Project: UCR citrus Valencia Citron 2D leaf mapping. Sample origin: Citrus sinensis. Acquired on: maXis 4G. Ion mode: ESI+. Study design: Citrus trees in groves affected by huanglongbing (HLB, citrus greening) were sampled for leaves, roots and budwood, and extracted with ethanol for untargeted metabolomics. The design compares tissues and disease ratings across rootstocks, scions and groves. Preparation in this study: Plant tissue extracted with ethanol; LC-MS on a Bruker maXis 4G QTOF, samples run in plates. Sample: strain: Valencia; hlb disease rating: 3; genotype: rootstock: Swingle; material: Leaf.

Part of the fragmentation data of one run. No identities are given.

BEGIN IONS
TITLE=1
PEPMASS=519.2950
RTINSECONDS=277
143.0879 9
151.0711 6
171.1190 5
179.0840 6
186.1336 8
200.1579 10
213.1647 9
217.1215 8
228.1854 16
229.1920 6
245.0796 9
259.0938 8
261.1819 17
277.1766 6
278.1144 21
343.2249 10
361.2381 100
362.2376 14
363.2549 6
423.2495 8
431.2601 16
441.2629 10
442.2699 6
459.1927 8
459.2751 18
465.2720 5
475.2456 9
519.2906 8
END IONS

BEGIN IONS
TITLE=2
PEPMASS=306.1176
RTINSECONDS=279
98.9756 24
125.0963 20
152.0636 20
170.1069 16
181.0875 16
183.1033 20
189.1252 21
197.0695 16
224.0928 16
229.0996 22
234.0913 21
239.1040 25
243.0980 29
244.0573 18
247.1108 23
252.0993 45
255.1074 27
259.1002 81
260.0918 21
261.1092 55
265.0901 18
273.0712 24
276.2425 16
283.1008 100
285.0775 17
286.1087 21
289.1669 16
297.1053 19
END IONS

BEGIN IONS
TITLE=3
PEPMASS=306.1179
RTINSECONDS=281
79.0600 13
104.1270 14
113.0612 10
121.0231 10
131.0839 11
133.0609 11
134.0607 52
151.0352 12
163.1143 10
164.0594 12
190.1286 13
191.0589 10
197.1358 10
198.1284 34
199.1363 12
222.0854 13
228.0787 13
229.0921 10
244.0989 10
245.0725 11
252.1080 12
259.0988 100
260.1064 10
261.1155 12
281.0762 12
294.0981 15
296.8756 13
304.0384 17
END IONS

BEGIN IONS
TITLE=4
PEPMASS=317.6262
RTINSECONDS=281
95.0111 19
96.0574 20
97.0311 18
149.0623 47
149.0929 21
155.0544 26
156.0636 19
171.0816 26
183.0623 22
185.0838 21
186.0885 19
208.0957 32
221.0890 37
229.1056 31
234.2891 18
238.1004 34
243.0999 25
247.1008 19
252.1042 43
259.1036 36
273.0817 29
282.0981 100
283.1030 79
284.0859 20
287.0776 26
288.1060 25
291.0964 29
294.1013 23
END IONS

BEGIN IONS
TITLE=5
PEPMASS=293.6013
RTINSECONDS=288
95.0143 13
137.0577 17
137.0927 7
145.1006 6
175.0437 6
186.0694 16
187.1153 6
191.0680 9
197.0946 12
198.0322 7
209.0318 7
217.0710 9
221.0854 8
236.1181 7
243.0516 15
251.0608 16
251.0921 7
255.0746 6
267.1259 7
268.0985 14
271.1424 7
273.0898 13
275.1941 7
282.0939 100
283.0956 8
290.1192 14
291.0699 10
291.1080 11
END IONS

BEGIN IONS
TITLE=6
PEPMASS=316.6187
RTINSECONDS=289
149.0622 7
161.0597 4
173.0971 3
201.0798 4
207.0799 3
215.0792 6
216.0869 4
228.0914 3
242.0835 4
246.1079 3
251.1028 7
260.0973 4
261.0684 3
272.1140 4
273.0863 9
282.0936 100
283.1010 5
291.0975 13
292.1228 4
294.1046 11
305.1065 8
END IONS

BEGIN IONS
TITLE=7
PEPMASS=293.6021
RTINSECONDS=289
113.9604 9
123.0449 16
150.0646 10
152.0667 10
155.0858 8
158.0662 10
161.0532 10
175.0302 12
175.1215 11
177.0720 13
189.0540 9
191.2041 9
198.0780 9
208.0701 10
209.1309 9
211.0893 9
219.0747 15
222.0910 15
241.0422 9
242.0970 15
251.0687 13
258.1030 11
265.2103 8
273.1102 13
280.1366 10
282.0947 100
283.2094 15
284.7595 10
END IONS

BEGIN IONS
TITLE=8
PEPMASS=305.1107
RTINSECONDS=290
95.0118 12
121.0673 9
134.0596 12
145.0664 11
154.9843 10
185.0430 9
191.0671 8
199.0657 9
201.0206 8
202.0665 8
216.0922 8
236.0658 9
242.0871 8
246.0819 9
253.1686 8
255.0802 8
259.1041 41
269.1583 8
273.2612 9
279.1351 8
282.0944 100
282.3364 8
284.7817 11
289.0036 8
292.1236 16
294.1136 13
302.0927 14
303.1071 12
END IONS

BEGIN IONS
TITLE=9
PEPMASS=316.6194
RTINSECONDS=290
95.0133 4
95.0501 7
149.0593 9
159.1221 4
161.0568 5
171.1162 3
185.0966 4
190.0823 3
197.0963 4
202.0864 3
203.0607 3
203.0873 4
214.0771 4
215.0841 5
216.0861 4
224.0799 4
242.0878 4
251.0967 5
268.0959 7
273.0899 16
277.1399 4
282.0944 100
283.0956 4
284.0876 4
284.8261 4
285.0940 3
291.0993 10
294.1066 27
END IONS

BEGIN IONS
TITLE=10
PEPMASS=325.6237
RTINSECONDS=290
95.0116 13
96.0068 14
113.9633 17
123.0479 26
128.0612 13
131.9743 28
161.0604 15
169.0945 19
195.0851 17
198.0529 15
200.0665 16
206.0732 27
221.9648 16
222.0407 14
224.1187 23
233.0882 14
239.0641 24
245.0949 15
268.0925 26
271.0952 61
272.0401 16
282.0929 100
283.1030 17
285.1044 37
294.0971 28
297.1084 31
302.0834 26
322.0851 20
END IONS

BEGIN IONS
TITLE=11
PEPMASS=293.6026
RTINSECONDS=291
81.0311 14
95.0147 14
106.0727 15
130.0452 16
144.0002 17
148.0660 18
162.1007 13
163.0683 14
181.1277 14
193.0969 15
201.0642 15
205.0197 17
211.0900 14
222.0798 13
235.0627 14
236.0842 17
238.0861 15
242.0942 14
253.1380 14
257.0488 18
261.0653 17
268.1913 16
271.0988 15
273.0428 15
282.0926 100
283.0584 14
285.0949 18
290.1185 21
END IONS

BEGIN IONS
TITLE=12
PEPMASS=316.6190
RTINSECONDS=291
81.0335 3
95.0132 4
95.0495 4
133.0661 3
149.0596 17
161.0658 3
191.0574 4
205.0705 5
207.0880 3
215.0839 4
220.0954 3
223.0803 4
224.0846 3
225.0478 4
243.0701 5
251.0906 3
260.0964 4
268.0981 3
273.0946 8
277.1431 4
282.0950 100
291.0982 10
294.1068 20
305.1131 7
END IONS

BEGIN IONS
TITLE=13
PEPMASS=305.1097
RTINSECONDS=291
83.0850 10
95.0144 11
121.0270 10
142.0783 16
145.0990 9
147.1167 9
183.0394 9
189.0462 12
193.0668 12
204.0663 11
206.0752 11
229.1867 9
236.1336 9
239.0927 11
243.0987 9
247.0810 11
259.0941 32
272.1111 13
281.1344 9
282.0945 100
285.1663 11
288.0918 10
289.0811 13
291.1029 9
292.1281 10
294.0912 10
295.1690 10
303.1079 35
END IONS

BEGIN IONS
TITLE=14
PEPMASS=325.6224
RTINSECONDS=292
95.0500 68
115.0390 23
133.0989 20
145.0479 38
158.1076 26
161.0624 30
174.1334 18
206.0777 23
213.0237 18
224.0820 22
226.0947 29
229.0372 18
233.0619 20
242.0493 21
267.1791 22
271.0937 100
271.1226 18
282.0965 54
282.2464 22
285.0922 21
294.0967 18
296.0976 44
296.1361 30
297.0623 22
297.1161 42
302.0889 36
312.1350 18
314.1181 18
END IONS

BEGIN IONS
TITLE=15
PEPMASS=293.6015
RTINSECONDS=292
107.0886 11
111.9799 9
121.0283 18
131.0479 9
148.0286 11
162.0197 8
165.0665 10
170.9909 8
179.0343 10
179.0664 8
185.0535 17
186.1376 8
195.0710 11
205.0563 10
215.0623 10
219.0713 9
219.0896 10
232.0684 9
238.0808 15
252.0699 15
253.0818 12
257.1142 13
273.0701 9
275.1442 14
277.1143 8
281.3285 9
282.0934 100
283.0977 12
END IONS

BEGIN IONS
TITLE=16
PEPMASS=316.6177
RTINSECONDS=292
95.0141 3
95.0466 3
97.9922 4
149.0610 13
157.0718 4
189.0885 4
190.0795 4
215.1121 4
229.0771 4
229.0987 4
237.0755 5
260.0997 5
268.0945 4
273.0862 12
273.2498 4
282.0944 100
283.0949 5
289.0217 3
291.1092 8
294.1023 8
303.0780 4
305.1125 4
END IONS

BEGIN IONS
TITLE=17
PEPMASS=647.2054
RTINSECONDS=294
85.0288 5
105.0173 3
116.0516 3
121.0303 3
127.0378 8
132.0438 4
134.0603 95
135.0634 7
145.0498 4
147.0274 3
148.0786 3
152.0721 21
159.0284 3
164.0715 3
166.0501 14
216.0955 4
224.1053 5
229.0915 3
234.0759 3
234.1084 13
248.0932 3
364.1059 3
399.1548 44
399.2512 3
400.1519 11
483.1748 3
561.2042 4
647.2091 100
END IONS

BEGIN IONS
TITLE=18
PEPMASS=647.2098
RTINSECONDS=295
127.0359 10
134.0606 69
135.0652 6
152.0733 9
159.0356 5
166.0487 7
185.0606 6
186.0909 5
221.0150 6
226.1680 5
230.0786 8
243.1558 5
340.1133 7
345.1113 5
347.2252 7
364.0971 9
393.0924 6
399.1559 14
400.1465 8
431.0798 5
485.3246 8
509.1876 6
514.2001 7
531.1918 5
566.6978 6
577.5465 5
645.3551 7
647.2100 100
END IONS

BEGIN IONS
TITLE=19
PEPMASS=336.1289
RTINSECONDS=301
135.8730 40
157.0683 39
158.0142 71
159.0745 34
160.1205 33
190.0428 27
201.0608 26
210.0270 28
211.0914 37
220.2719 48
222.0996 36
225.0866 35
229.0615 30
229.0975 26
230.0981 34
234.0897 73
244.0918 32
251.1130 100
252.1036 54
258.2173 33
273.1178 35
281.0788 34
282.1009 32
286.0945 45
293.1016 45
294.0602 27
294.9016 29
334.2900 28
END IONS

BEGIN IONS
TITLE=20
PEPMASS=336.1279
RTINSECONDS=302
98.9759 60
107.0869 70
127.0763 37
134.9996 40
149.0744 59
160.1094 38
165.0699 47
173.0534 42
173.1040 38
181.0669 45
209.0878 100
211.0897 45
218.1784 49
220.0914 41
222.0985 56
224.0976 40
230.0822 45
232.0967 42
237.1280 59
243.0591 41
243.0948 62
243.1800 66
248.1375 47
250.1088 53
252.1004 40
289.1332 49
292.8880 41
294.9187 62
END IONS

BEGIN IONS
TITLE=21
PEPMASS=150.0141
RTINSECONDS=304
104.0134 18
128.0323 12
132.0054 14
134.0599 9
135.0552 6
135.1013 10
135.9927 9
150.0151 100
END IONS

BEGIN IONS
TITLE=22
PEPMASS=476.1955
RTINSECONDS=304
99.0429 14
109.1032 10
135.0524 9
166.0562 8
219.0274 9
246.1308 8
253.0886 19
259.0512 12
279.2309 8
297.0920 9
299.0943 11
311.2072 8
313.1458 16
321.1735 14
330.1860 10
343.1681 40
343.6614 15
352.6711 15
353.1647 11
359.8815 11
385.0849 9
389.1559 10
414.8254 11
431.0499 9
433.0916 10
437.8672 10
467.2041 14
476.2004 100
END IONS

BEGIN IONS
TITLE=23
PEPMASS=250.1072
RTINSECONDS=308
91.0540 3
93.0684 6
99.0458 5
116.0503 8
121.0992 4
133.0539 4
134.0603 100
135.0655 11
145.0986 5
151.0635 8
152.0749 5
166.1282 5
174.9846 4
175.0458 5
177.0387 4
195.0547 4
200.0607 8
207.0676 4
216.2130 5
224.9411 5
233.1775 4
250.1086 35
END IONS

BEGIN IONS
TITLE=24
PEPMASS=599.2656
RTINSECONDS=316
107.0515 2
133.0887 5
137.0240 2
187.0953 7
227.1232 3
245.1385 4
249.0675 2
273.0980 2
294.2340 2
298.0956 2
299.1127 2
351.1554 2
355.1395 10
357.1603 2
361.2504 2
391.7540 2
395.1679 3
395.1863 2
395.2690 2
396.1777 2
413.1720 8
414.1781 3
431.1526 2
453.2062 5
490.8403 2
514.0949 2
588.2642 3
599.2660 100
END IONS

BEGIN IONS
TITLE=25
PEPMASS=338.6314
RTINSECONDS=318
98.9753 53
116.9849 29
134.9973 45
135.0768 19
140.0023 18
143.0863 12
145.0998 13
153.0068 27
157.1026 14
158.0132 48
169.1057 19
176.0234 29
184.0815 13
197.0890 12
212.0944 15
216.1153 42
220.0943 29
225.0846 36
229.0855 18
229.0985 22
234.0904 44
243.0978 40
252.1066 19
264.1049 22
273.1085 65
282.1138 16
304.1079 14
337.1063 100
END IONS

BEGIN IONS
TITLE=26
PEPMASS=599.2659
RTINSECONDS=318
89.0612 4
145.0990 5
161.0581 7
227.0852 5
240.2033 4
268.1221 4
297.2603 5
337.1053 9
339.1099 4
355.1375 10
356.1549 4
389.2477 4
395.1685 9
413.1765 9
434.9524 4
449.1080 4
453.2205 5
485.1849 4
515.2291 6
518.2884 4
519.2903 4
521.2096 4
525.0919 4
537.2117 13
538.2129 9
555.2230 4
567.7267 4
599.2724 100
END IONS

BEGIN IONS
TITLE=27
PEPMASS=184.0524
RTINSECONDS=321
113.9610 7
124.0958 6
131.0488 6
148.0470 14
149.1380 6
151.0429 9
153.0156 8
153.8209 6
156.1346 7
159.9731 11
161.0387 8
162.0096 5
163.0322 5
166.0750 8
168.0585 14
170.0184 12
170.0411 100
170.2213 10
171.0497 18
174.9903 6
179.0467 96
180.0157 5
181.0481 8
182.0560 29
184.0524 41
END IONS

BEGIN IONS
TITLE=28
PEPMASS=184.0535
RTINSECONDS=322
113.9693 6
128.0598 7
140.0554 5
147.0414 11
148.0265 4
151.9807 6
152.0329 10
153.0733 7
155.0849 10
159.9666 4
161.0351 5
170.0416 100
170.1567 4
170.2174 5
173.0226 5
179.0459 74
180.0496 6
182.0520 47
184.0532 13
END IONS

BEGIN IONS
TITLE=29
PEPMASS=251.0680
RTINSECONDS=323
99.0422 1
119.0944 1
134.0599 7
135.0632 1
152.0719 2
193.2160 1
196.8001 1
251.0676 100
END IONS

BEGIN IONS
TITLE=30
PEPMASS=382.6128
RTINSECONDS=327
175.0378 7
187.0395 5
211.0772 4
213.0573 5
229.0871 15
230.0892 3
248.0609 7
257.0645 28
266.0705 75
267.0746 6
275.0752 28
285.0461 8
303.0557 23
304.0561 3
321.0634 6
362.1021 19
371.1054 100
372.1068 7
380.1092 33
END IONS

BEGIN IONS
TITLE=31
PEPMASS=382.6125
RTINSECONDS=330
161.0356 4
175.0398 8
187.0375 4
211.0739 4
229.0865 19
257.0648 25
266.0702 60
275.0739 25
285.0394 5
303.0516 17
362.0970 10
371.1041 100
372.1115 6
380.1091 26
END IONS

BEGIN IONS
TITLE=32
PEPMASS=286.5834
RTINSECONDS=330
159.0447 3
170.0419 5
175.0360 5
211.0726 5
213.0549 3
229.0871 13
251.1978 3
257.0678 14
266.0708 67
266.2852 3
273.0490 3
273.0748 9
275.0751 100
278.0795 5
284.0791 3
END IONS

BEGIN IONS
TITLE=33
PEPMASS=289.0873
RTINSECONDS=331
136.0127 4
155.0875 10
159.0458 4
161.0269 4
175.0367 9
187.0382 4
211.0771 9
213.0544 9
223.0532 5
229.0869 33
235.2075 4
248.0581 5
251.0671 13
251.2034 4
257.0657 21
261.0037 5
266.0697 100
266.1788 5
267.0647 6
268.2276 4
269.0770 8
272.0660 4
275.0758 89
275.1109 6
278.0789 8
285.0420 16
286.0435 6
287.0758 5
END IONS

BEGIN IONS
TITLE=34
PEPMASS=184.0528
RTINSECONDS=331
97.9696 9
98.9832 7
116.0492 8
126.9751 6
128.0645 9
129.0707 6
138.0341 9
142.9838 9
144.0323 6
147.0353 8
148.0485 14
152.0319 45
152.1492 12
156.1348 6
159.9710 13
161.0382 41
161.9719 5
162.1988 13
170.0418 100
170.0701 10
171.0445 11
171.2229 9
172.0477 11
173.0458 11
178.9659 6
179.0468 60
180.2061 5
182.0541 60
END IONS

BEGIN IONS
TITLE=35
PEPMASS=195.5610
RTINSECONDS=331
115.0536 6
127.0558 4
129.0719 4
133.0825 4
135.0490 5
142.0543 5
147.0395 9
152.0294 14
152.1897 5
153.9354 4
155.0850 5
160.0331 8
161.0359 93
163.0411 4
166.0518 5
168.0540 4
170.0419 100
171.0418 4
173.0485 17
174.9713 13
175.0944 5
179.0462 45
181.0427 5
182.0524 46
183.0784 4
184.0493 12
191.0619 11
193.0588 89
END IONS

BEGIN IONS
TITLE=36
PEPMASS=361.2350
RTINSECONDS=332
81.0289 27
125.0582 39
133.0977 12
134.9952 14
143.0652 14
149.1297 11
158.0150 27
178.0950 12
181.0298 12
183.0959 15
189.0498 17
199.0400 17
201.1243 23
219.1709 12
223.1462 12
225.1248 12
231.1036 11
256.0851 17
259.1021 24
259.1665 100
260.1046 20
260.1662 14
265.0907 17
275.8441 11
277.1745 17
307.1172 12
331.1977 11
361.2297 86
END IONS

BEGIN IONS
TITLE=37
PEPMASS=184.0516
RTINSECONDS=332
99.9866 10
133.9766 8
141.9578 40
155.0853 9
159.9725 22
161.0352 43
162.9990 9
170.0428 100
173.0434 17
179.0480 65
182.0527 48
END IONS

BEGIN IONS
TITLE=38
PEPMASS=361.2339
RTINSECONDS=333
79.0521 11
81.0331 62
95.0492 16
98.9712 18
125.0578 31
126.9665 11
134.9968 12
135.1232 11
163.0720 11
167.0885 11
169.1053 13
176.0206 22
181.0265 13
181.1067 15
187.0707 11
197.0582 24
202.1261 12
237.9555 12
259.1689 82
268.1004 18
274.0909 13
280.9318 11
286.0975 12
301.1032 22
329.1001 17
331.2188 13
359.0806 13
361.2350 100
END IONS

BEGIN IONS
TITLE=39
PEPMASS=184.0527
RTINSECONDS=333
79.0525 11
97.9699 28
114.9652 9
119.0844 6
139.1060 7
141.9571 10
142.0256 5
142.0482 13
142.9380 13
142.9834 14
152.0240 14
153.0785 18
155.0581 16
156.1369 6
158.0625 8
159.9665 31
161.0369 82
162.0429 12
164.0387 15
165.0322 6
167.1041 6
170.0423 100
170.0792 10
170.1851 15
171.0427 12
177.9774 10
179.0437 73
184.0508 14
END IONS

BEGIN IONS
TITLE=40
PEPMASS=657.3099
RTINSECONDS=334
161.0603 1
187.0979 3
209.0829 2
227.0881 3
227.1316 1
230.1016 1
245.1427 4
247.1422 1
259.0946 2
267.1263 3
268.9895 1
300.9160 1
339.1418 1
369.2041 1
373.1884 1
405.1097 1
413.1813 13
415.1900 1
446.4904 1
453.2109 7
454.2095 2
456.9353 2
515.0925 1
543.8716 1
546.5475 1
571.9199 1
614.7563 1
657.3085 100
END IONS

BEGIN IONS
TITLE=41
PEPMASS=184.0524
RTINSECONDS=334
97.9678 5
121.0249 4
124.0382 7
127.0441 6
127.0897 11
127.9797 7
139.0185 11
139.9918 12
141.0321 6
141.9614 10
155.0847 13
156.1385 22
157.0280 7
159.9680 14
161.0369 29
161.9540 4
169.0089 7
170.0403 100
179.0476 30
179.9707 7
182.0484 23
END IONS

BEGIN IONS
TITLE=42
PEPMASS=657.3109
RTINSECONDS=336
125.0977 4
127.0276 2
169.0855 4
187.0964 4
209.0791 2
227.0965 3
227.1249 4
228.0820 2
237.1981 2
245.1397 6
245.1675 2
246.1474 2
265.1393 2
267.1225 6
298.9212 2
346.0372 2
355.1407 2
399.1156 2
413.1351 2
413.1786 27
414.1804 5
441.1748 2
450.8345 2
450.9684 2
453.2082 15
454.2253 2
528.2341 2
657.3094 100
END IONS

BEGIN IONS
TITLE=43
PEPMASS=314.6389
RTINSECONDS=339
105.0336 12
149.0585 28
152.8538 8
191.0095 7
193.0940 8
197.0741 11
200.0770 8
204.1000 7
206.0772 24
215.0747 10
218.1163 21
219.0896 18
222.0902 7
229.0839 6
231.1084 10
235.1552 7
239.0971 13
240.1102 100
240.1518 7
240.2734 7
243.0589 11
247.0467 9
249.1140 73
250.1192 7
252.1171 10
262.1044 19
271.1082 21
281.0752 7
END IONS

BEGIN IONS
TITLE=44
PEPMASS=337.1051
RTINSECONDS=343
119.0785 4
147.0806 4
153.0818 7
219.1801 5
227.1122 4
233.0710 5
238.1079 5
239.0163 4
243.0923 5
264.9665 6
268.9972 5
278.9275 5
289.0599 5
295.8623 4
296.9271 7
299.1396 6
299.7461 5
304.0797 5
306.1033 5
308.8716 4
308.8983 7
312.9248 10
317.2589 9
319.0872 4
319.1683 4
331.0069 5
335.2498 5
337.1040 100
END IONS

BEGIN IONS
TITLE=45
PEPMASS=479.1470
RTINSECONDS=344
229.0854 7
249.1899 4
250.1792 5
251.0232 7
251.0671 100
251.2083 4
252.0698 7
253.1126 4
257.0726 5
259.0911 4
266.0617 4
269.0761 16
275.0784 5
292.0930 6
321.0602 4
321.8915 4
345.3815 4
362.6689 4
371.0957 6
372.1289 4
383.1320 4
397.9732 4
409.0081 6
429.0560 6
462.8798 4
477.0392 4
477.1876 42
477.2868 6
END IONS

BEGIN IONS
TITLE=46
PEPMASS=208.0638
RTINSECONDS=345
84.9576 13
93.0680 7
107.0889 10
125.9766 11
143.9923 21
146.1041 8
148.0741 8
153.0676 7
162.0094 22
167.0345 26
169.0348 10
176.0416 9
181.0632 12
185.0172 8
185.0502 62
185.2230 10
186.0838 14
193.1009 8
194.0521 100
194.1860 8
195.0472 10
196.1138 11
197.0550 12
200.0475 10
202.8574 15
202.9895 8
206.0608 14
208.0614 49
END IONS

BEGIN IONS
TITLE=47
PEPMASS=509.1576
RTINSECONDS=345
229.0856 4
246.1006 3
251.0671 31
252.0708 3
259.0948 21
260.1049 6
261.0947 3
269.0795 10
281.0782 100
281.2127 4
282.0763 10
282.1111 4
296.0812 3
299.0877 33
300.0862 8
387.1144 3
401.1207 5
410.1185 7
436.0258 3
506.1507 5
END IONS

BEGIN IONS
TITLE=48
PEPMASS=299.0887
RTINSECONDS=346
133.1009 42
143.0017 32
175.0421 52
185.0468 44
186.1027 40
200.0615 40
212.9163 34
225.0698 39
229.0493 68
241.0782 61
243.0659 42
244.0453 34
246.0222 35
256.0927 40
265.0696 36
273.0716 36
275.0795 35
280.0844 45
281.0780 100
283.0777 62
288.0960 58
289.0804 75
290.0620 71
294.9988 45
296.0804 74
297.0416 35
297.0781 74
297.2396 35
END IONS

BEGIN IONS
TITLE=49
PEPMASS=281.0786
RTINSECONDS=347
281.0779 100
END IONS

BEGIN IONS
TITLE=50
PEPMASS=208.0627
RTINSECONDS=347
81.9640 7
102.9708 6
132.0323 11
141.0740 6
153.0396 5
155.0855 9
156.0326 8
161.0175 12
163.0544 6
166.0826 5
166.9587 6
170.0128 7
171.0779 5
176.0386 17
176.2054 5
179.0219 6
183.0788 8
184.9672 15
185.0456 98
185.2251 17
194.0528 100
197.0513 5
199.0603 20
200.0468 13
204.0616 13
208.0646 99
END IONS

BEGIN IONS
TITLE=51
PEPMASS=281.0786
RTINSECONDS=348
196.1139 2
281.0784 100
END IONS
